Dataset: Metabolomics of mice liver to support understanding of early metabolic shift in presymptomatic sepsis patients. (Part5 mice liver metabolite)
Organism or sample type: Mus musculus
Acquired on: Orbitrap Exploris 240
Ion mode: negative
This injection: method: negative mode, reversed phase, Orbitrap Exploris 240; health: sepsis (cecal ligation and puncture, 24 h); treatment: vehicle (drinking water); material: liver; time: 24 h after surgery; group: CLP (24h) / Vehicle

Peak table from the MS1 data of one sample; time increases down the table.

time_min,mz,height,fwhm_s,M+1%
7.88,601.762,6.5e4,71,-
7.90,315.181,1.0e5,3,-
7.90,435.206,8.6e4,3,-
7.90,223.901,7.8e4,18,-
7.90,406.847,6.1e4,78,-
7.90,190.933,4.1e4,9,-
7.91,488.238,2.2e5,3,27
7.91,420.250,6.6e4,3,-
7.91,437.240,4.8e4,3,-
7.91,341.179,4.4e4,4,-
7.92,386.859,3.9e4,7,-
7.93,219.950,7.9e4,9,-
7.94,608.809,1.3e5,76,-
7.94,598.854,5.7e4,72,-
7.95,540.821,2.3e5,79,-
7.95,295.882,3.6e4,12,-
7.96,236.105,7.2e4,3,-
7.96,610.809,4.8e4,72,-
7.96,343.893,4.1e4,71,-
7.96,178.904,3.9e4,71,-
7.97,428.070,2.1e5,3,-
7.97,438.098,1.5e5,3,-
7.97,407.169,1.4e5,3,-
7.97,239.067,1.3e5,4,-
7.97,418.040,1.0e5,3,-
7.97,223.134,9.8e4,3,-
7.97,180.067,6.7e4,3,-
7.97,393.894,4.7e4,70,-
7.98,542.822,1.0e5,76,-
7.98,271.929,7.4e4,64,-
7.98,439.888,5.9e4,14,-
7.98,294.953,5.5e4,65,-
7.98,571.320,4.6e4,3,-
7.99,435.206,1.0e5,3,-
8.00,316.875,8.2e4,83,-
8.00,102.934,7.9e4,11,-
8.00,473.836,7.7e4,57,-
8.00,539.825,3.9e4,33,-
8.02,195.139,9.5e4,3,-
8.02,437.222,5.9e4,5,-
8.02,257.919,4.8e4,65,-
8.02,594.838,3.8e4,16,-
8.03,331.249,2.8e5,3,-
8.03,101.934,1.8e5,5,-
8.03,158.939,4.4e4,28,-
8.03,183.856,4.1e4,9,-
8.03,358.841,3.9e4,31,-
8.03,385.163,3.8e4,16,-
8.03,141.936,3.7e4,23,-
8.04,473.996,8.8e4,7,-
8.04,747.692,4.7e4,55,-
8.04,186.934,3.6e4,28,-
8.05,429.988,1.4e5,3,-
8.05,194.082,1.0e5,3,-
8.05,419.959,9.5e4,3,-
8.05,223.901,9.0e4,17,-
8.05,324.835,6.1e4,61,-
8.05,373.953,4.2e4,3,-
8.05,127.942,3.9e4,7,-
8.05,616.768,3.8e4,37,-
8.06,243.160,1.5e5,3,-
8.06,676.797,7.4e4,72,-
8.06,541.824,4.0e4,30,-
8.07,398.887,4.1e4,60,-
8.08,530.866,7.2e4,37,-
8.08,102.934,6.8e4,6,-
8.09,601.323,9.9e4,3,-
8.09,792.690,8.6e4,61,-
8.09,188.888,3.8e4,15,-
8.10,334.010,1.7e5,3,-
8.10,344.038,1.2e5,3,-
8.10,382.012,7.8e4,3,-
8.10,369.986,5.4e4,3,-
8.10,476.830,5.4e4,40,-
8.11,380.015,2.9e5,3,-
8.11,476.776,1.9e5,98,-
8.11,227.165,1.3e5,3,-
8.11,686.752,9.5e4,75,-
8.11,362.049,8.4e4,3,-
8.11,394.085,6.4e4,3,-
8.11,219.951,5.7e4,9,-
8.13,346.054,7.2e4,3,-
8.13,336.026,5.8e4,3,-
8.13,404.114,3.7e4,3,-
8.14,411.306,1.1e5,3,-
8.14,619.767,5.3e4,70,-
8.14,672.780,3.7e4,14,-
8.15,175.910,5.0e4,57,-
8.16,378.918,1.1e5,72,-
8.16,371.901,9.0e4,67,-
8.16,219.951,7.7e4,4,-
8.16,112.988,5.3e4,5,-
8.16,386.859,4.2e4,21,-
8.16,690.694,4.1e4,30,-
8.16,507.876,3.9e4,38,-
8.17,204.018,5.8e4,50,-
8.17,464.803,5.1e4,51,-
8.17,660.824,4.5e4,67,-
8.17,417.849,4.1e4,9,-
8.17,793.690,3.8e4,12,-
8.19,161.850,1.2e5,46,-
8.19,163.897,9.8e4,5,-
8.19,134.895,9.2e4,3,-
8.19,367.906,8.2e4,25,-
8.19,212.911,8.1e4,3,-
8.19,242.887,7.9e4,37,-
8.19,216.864,7.2e4,47,-
8.19,241.914,5.3e4,11,-
8.19,147.947,5.2e4,53,-
8.19,121.905,5.2e4,47,-
8.19,508.874,5.1e4,18,-
8.19,106.944,4.5e4,18,-
8.19,269.877,4.4e4,9,-
8.19,183.856,4.4e4,9,-
8.19,175.962,4.2e4,45,-
8.19,127.942,3.7e4,5,-
8.20,102.934,7.9e4,14,-
8.20,223.901,7.4e4,12,-
8.20,622.707,6.6e4,39,-
8.20,511.792,5.8e4,21,-
8.20,511.828,4.0e4,26,-
8.20,624.754,3.6e4,68,-
8.21,618.764,2.2e5,76,-
8.21,191.932,5.3e4,11,-
8.21,318.798,5.0e4,57,-
8.21,295.137,4.9e4,7,-
8.22,316.801,7.3e4,45,-
8.22,622.761,5.3e4,55,-
8.22,478.777,5.3e4,70,-
8.22,294.880,4.4e4,22,-
8.22,242.082,4.3e4,3,-
8.22,541.824,4.0e4,24,-
8.23,194.082,2.8e5,3,-
8.23,440.886,6.6e4,75,-
8.23,488.779,3.6e4,12,-
8.25,494.790,9.3e4,68,-
8.25,437.221,4.5e4,6,-
8.25,103.920,4.2e4,63,-
8.25,256.867,3.7e4,26,-
8.26,462.889,7.5e4,34,-
8.26,209.923,4.6e4,31,-
8.26,155.897,4.4e4,64,-
8.26,309.856,3.6e4,34,-
8.27,349.836,2.0e5,63,-
8.27,219.950,7.4e4,11,-
8.27,308.864,4.7e4,38,-
8.27,429.048,3.7e4,3,-
8.28,470.979,1.5e5,3,-
8.28,456.006,1.1e5,3,-
8.28,525.989,7.4e4,3,-
8.28,289.895,4.0e4,57,-
8.28,231.871,4.0e4,49,-
8.29,221.842,3.6e4,43,-
8.29,130.875,3.6e4,5,-
8.30,176.910,1.0e5,53,-
8.30,411.881,7.1e4,50,-
8.30,514.893,6.0e4,43,-
8.30,257.176,5.0e4,3,-
8.30,582.881,4.3e4,61,-
8.30,604.792,4.3e4,56,-
8.30,756.740,3.9e4,21,-
8.33,199.887,5.2e4,59,-
8.34,170.910,6.7e4,55,-
8.34,143.932,4.9e4,32,-
8.36,85.947,2.5e5,48,-
8.36,203.886,2.2e5,57,-
8.36,119.908,1.9e5,9,-
8.36,186.904,1.2e5,17,-
8.36,180.906,7.5e4,49,-
8.36,656.715,6.9e4,22,-
8.36,145.923,6.6e4,9,-
8.36,446.906,5.8e4,53,-
8.36,193.857,5.3e4,30,-
8.36,390.872,4.3e4,53,-
8.36,83.931,4.2e4,7,-
8.36,171.947,4.1e4,36,-
8.36,212.921,3.9e4,14,-
8.37,131.952,9.0e4,53,-
8.37,223.902,8.4e4,7,-
8.37,724.702,5.9e4,19,-
8.37,161.894,4.7e4,61,-
8.37,147.942,3.8e4,14,-
8.37,119.033,3.6e4,20,-
8.38,229.874,9.8e4,64,-
8.38,576.862,4.7e4,52,-
8.38,530.792,4.4e4,66,-
8.38,276.874,3.9e4,19,-
8.38,403.849,3.6e4,27,-
8.39,404.846,1.6e5,72,-
8.39,602.792,1.0e5,57,-
8.39,297.827,7.5e4,51,-
8.39,325.833,7.1e4,38,-
8.39,305.860,4.4e4,32,-
8.40,143.935,1.4e5,59,-
8.40,534.804,1.4e5,66,-
8.40,453.787,6.0e4,51,-
8.40,190.933,5.7e4,48,-
8.40,207.968,4.8e4,49,-
8.41,462.805,8.9e4,85,-
8.41,589.761,6.2e4,55,-
8.41,437.221,5.6e4,3,-
8.42,238.858,5.0e4,41,-
8.42,436.132,4.4e4,48,-
8.42,209.919,3.8e4,13,-
8.42,104.929,3.7e4,41,-
8.43,328.213,1.8e5,3,-
8.43,286.051,7.3e4,3,-
8.43,281.903,7.0e4,32,-
8.43,288.937,3.6e4,26,-
8.44,348.839,3.7e4,29,-
8.45,183.848,2.2e5,55,-
8.45,362.941,6.8e4,70,-
8.45,102.934,6.7e4,10,-
8.45,210.867,6.4e4,54,-
8.45,325.907,4.7e4,71,-
8.45,214.880,4.1e4,19,-
8.45,744.784,3.8e4,15,-
8.47,299.234,9.1e4,3,-
8.47,173.910,7.7e4,41,-
8.47,458.862,4.1e4,66,-
8.48,310.857,6.6e4,13,-
8.48,270.971,4.2e4,41,-
8.49,242.944,1.9e5,78,-
8.49,172.909,5.2e4,51,-
8.49,324.908,4.2e4,34,-
8.49,357.922,4.1e4,13,-
8.49,406.862,4.0e4,34,-
8.49,380.922,3.8e4,13,-
8.50,387.286,6.7e4,3,-
8.50,219.845,5.0e4,53,-
8.51,333.136,2.1e5,3,-
8.51,243.890,1.7e5,59,-
8.51,350.125,1.7e5,3,-
8.51,401.123,1.2e5,3,-
8.51,233.861,9.4e4,52,-
8.51,102.934,6.7e4,6,-
8.51,411.078,5.4e4,3,-
8.51,479.066,5.2e4,3,-
8.51,511.827,5.0e4,28,-
8.51,615.041,5.0e4,3,-
8.51,141.913,3.7e4,53,-
8.52,101.941,2.6e5,68,-
8.52,289.934,2.2e5,49,-
8.52,142.914,2.2e5,11,-
8.52,279.905,2.1e5,40,-
8.52,226.892,1.6e5,55,-
8.52,228.846,1.5e5,47,-
8.52,129.867,1.5e5,50,-
8.52,150.877,1.4e5,52,-
8.52,303.913,1.3e5,44,-
8.52,91.912,1.3e5,56,-
8.52,223.902,1.2e5,12,-
8.52,209.834,1.0e5,38,-
8.52,219.951,1.0e5,28,-
8.52,123.878,9.9e4,51,-
8.52,230.843,9.8e4,39,-
8.52,245.887,6.7e4,55,-
8.52,183.856,6.2e4,18,-
8.52,534.781,5.6e4,59,-
8.52,146.931,5.5e4,50,-
8.52,222.901,4.8e4,51,-
8.52,256.867,4.8e4,20,-
8.52,106.944,4.6e4,17,-
8.52,250.884,4.5e4,70,-
8.52,556.817,4.3e4,15,-
8.52,496.790,4.0e4,42,-
8.52,385.163,3.9e4,5,-
8.52,489.825,3.9e4,63,-
8.52,141.936,3.8e4,11,-
8.53,248.904,2.8e5,57,-
8.53,158.908,1.8e5,57,-
8.53,238.937,1.0e5,47,-
8.53,293.885,1.0e5,41,-
8.53,471.837,6.8e4,66,-
8.53,556.764,5.2e4,19,-
8.53,197.902,5.2e4,34,-
8.53,184.856,4.9e4,38,-
8.53,228.908,4.8e4,51,-
8.53,237.931,4.5e4,59,-
8.53,624.707,3.9e4,68,-
8.53,330.899,3.6e4,5,-
8.54,122.894,8.6e4,49,-
8.54,224.909,4.7e4,51,-
8.54,136.984,4.4e4,18,-
8.54,426.829,4.2e4,36,-
8.54,556.720,4.2e4,64,-
8.54,269.877,3.7e4,27,-
8.55,174.908,8.7e4,51,-
8.55,164.836,6.1e4,58,-
8.55,207.976,5.8e4,21,-
8.55,382.131,4.6e4,8,-
8.56,307.856,2.8e5,70,-
8.56,365.140,1.6e5,5,22
8.56,151.884,7.4e4,65,-
8.56,433.128,5.6e4,5,-
8.56,209.923,5.4e4,27,-
8.56,178.911,5.2e4,55,-
8.56,172.894,5.2e4,35,-
8.56,294.869,5.0e4,38,-
8.56,174.865,4.9e4,16,-
8.56,579.058,4.3e4,7,-
8.58,157.899,2.0e5,47,-
8.58,521.774,1.2e5,66,-
8.58,239.903,8.4e4,70,-
8.58,339.807,7.3e4,57,-
8.58,189.858,7.1e4,16,-
8.58,443.083,5.4e4,3,-
8.58,523.774,5.3e4,20,-
8.58,446.161,4.9e4,47,-
8.58,160.893,4.7e4,55,-
8.58,654.805,4.7e4,50,-
8.58,544.818,3.8e4,65,-
8.58,348.839,3.8e4,14,-
8.58,616.768,3.8e4,7,-
8.58,223.951,3.7e4,8,-
8.59,219.863,1.3e5,53,-
8.59,240.872,1.2e5,48,-
8.59,247.902,8.0e4,43,-
8.59,554.719,7.9e4,68,-
8.59,237.873,5.4e4,32,-
8.59,126.874,4.4e4,38,-
8.59,188.888,4.0e4,36,-
8.59,199.900,3.9e4,54,-
8.59,130.984,3.7e4,37,-
8.60,191.860,6.3e4,33,-
8.60,190.888,5.5e4,44,-
8.60,309.857,4.3e4,18,-
8.60,515.823,4.2e4,16,-
8.60,342.854,3.6e4,12,-
8.61,220.896,1.0e5,56,-
8.61,206.855,6.1e4,24,-
8.61,204.897,4.3e4,64,-
8.61,579.812,3.7e4,9,-
8.62,193.877,2.8e5,63,-
8.62,149.887,2.4e5,63,-
8.62,178.978,1.8e5,62,-
8.62,216.883,8.7e4,45,-
8.62,162.893,7.0e4,47,-
8.62,536.805,5.9e4,45,-
8.62,233.155,5.3e4,3,-
8.62,738.766,4.8e4,23,-
8.62,171.886,4.2e4,32,-
8.63,169.925,2.1e5,57,-
8.63,524.849,1.0e5,70,-
8.63,324.881,5.0e4,60,-
8.64,375.843,5.8e4,51,-
8.64,754.740,5.5e4,16,-
8.64,505.801,4.4e4,49,-
8.64,295.882,4.1e4,41,-
8.64,402.867,3.9e4,14,-
8.65,213.873,9.0e4,43,-
8.65,223.900,7.9e4,8,-
8.65,353.849,6.0e4,18,-
8.65,302.912,5.3e4,30,-
8.65,88.933,4.5e4,30,-
8.66,592.836,7.6e4,63,-
8.66,263.866,4.2e4,17,-
8.66,165.933,4.1e4,64,-
8.67,205.014,7.2e4,55,-
8.67,524.775,4.2e4,59,-
8.67,744.784,3.8e4,7,-
8.68,396.891,8.0e4,82,-
8.68,593.795,5.7e4,55,-
8.68,526.851,4.7e4,30,-
8.68,207.931,4.6e4,59,-
8.68,205.883,4.4e4,47,-
8.70,205.840,2.5e5,45,-
8.70,313.239,2.2e5,4,21
8.70,252.916,1.5e5,52,-
8.70,214.867,1.2e5,43,-
8.70,159.897,1.2e5,57,-
8.70,458.161,1.1e5,3,-
8.70,448.132,9.5e4,3,-
8.70,125.899,6.7e4,57,-
8.70,260.916,4.7e4,16,-
8.70,283.856,4.6e4,28,-
8.70,131.944,3.9e4,11,-
8.70,338.874,3.8e4,36,-
8.71,123.902,1.8e5,58,-
8.71,133.907,1.4e5,57,-
8.71,163.847,1.2e5,48,-
8.71,223.901,9.1e4,5,-
8.71,102.934,8.3e4,16,-
8.71,219.951,8.3e4,11,-
8.71,156.895,3.8e4,59,-
8.71,657.749,3.7e4,75,-
8.72,328.827,1.3e5,66,-
8.72,163.978,3.9e4,58,-
8.72,410.812,3.8e4,37,-
8.72,87.925,3.6e4,43,-
8.73,114.918,9.9e4,50,-
8.73,533.774,7.4e4,61,-
8.73,688.752,6.3e4,7,-
8.73,465.787,6.0e4,19,-
8.73,93.909,4.5e4,53,-
8.74,669.749,4.0e4,14,-
8.75,670.780,6.7e4,56,-
8.75,235.858,6.1e4,51,-
8.75,586.817,5.9e4,57,-
8.75,497.849,4.3e4,64,-
